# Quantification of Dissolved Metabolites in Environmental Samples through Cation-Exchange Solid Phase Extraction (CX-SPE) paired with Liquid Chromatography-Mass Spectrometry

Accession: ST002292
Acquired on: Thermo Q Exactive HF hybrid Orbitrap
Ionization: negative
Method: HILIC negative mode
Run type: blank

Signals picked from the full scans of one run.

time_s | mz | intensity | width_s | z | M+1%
444 | 560.876 | 8.3e4 | 55 | - | -
444 | 178.054 | 4.7e4 | 19 | - | -
444 | 103.039 | 3.9e4 | 71 | - | -
444 | 212.241 | 3.7e4 | 17 | - | -
445 | 61.017 | 2.3e5 | 5 | - | -
445 | 135.035 | 3.6e4 | 13 | - | -
446 | 141.001 | 1.7e5 | 50 | - | -
446 | 76.987 | 5.9e4 | 10 | - | -
446 | 158.016 | 3.9e4 | 14 | - | -
446 | 393.010 | 3.8e4 | 108 | - | -
447 | 211.912 | 8.0e4 | 24 | - | -
448 | 214.082 | 2.5e5 | 9 | - | -
448 | 212.131 | 8.0e4 | 11 | - | -
448 | 212.236 | 6.0e4 | 11 | - | -
448 | 94.931 | 5.0e4 | 31 | - | -
448 | 287.912 | 4.4e4 | 6 | - | -
449 | 156.944 | 7.5e4 | 43 | - | -
449 | 94.997 | 5.3e4 | 13 | - | -
449 | 95.028 | 4.0e4 | 20 | - | -
449 | 95.984 | 4.0e4 | 7 | - | -
449 | 285.271 | 3.6e4 | 14 | - | -
449 | 310.130 | 3.6e4 | 8 | - | -
449 | 166.093 | 3.6e4 | 44 | - | -
449 | 247.061 | 3.6e4 | 10 | - | -
450 | 61.116 | 1.7e5 | 7 | - | -
450 | 212.878 | 6.8e4 | 10 | - | -
450 | 211.277 | 6.4e4 | 14 | - | -
450 | 379.138 | 4.5e4 | 8 | - | -
451 | 136.936 | 4.4e4 | 23 | - | -
451 | 117.055 | 3.8e4 | 9 | - | -
451 | 215.068 | 3.8e4 | 11 | - | -
453 | 92.049 | 1.5e5 | 244 | - | -
453 | 170.101 | 5.1e4 | 33 | - | -
454 | 178.996 | 7.8e4 | 11 | - | -
454 | 100.960 | 4.3e4 | 49 | - | -
455 | 162.959 | 7.2e4 | 73 | - | -
455 | 313.932 | 6.6e4 | 90 | - | -
455 | 259.936 | 5.1e4 | 22 | - | -
455 | 227.053 | 4.9e4 | 5 | - | -
455 | 119.946 | 4.0e4 | 55 | - | -
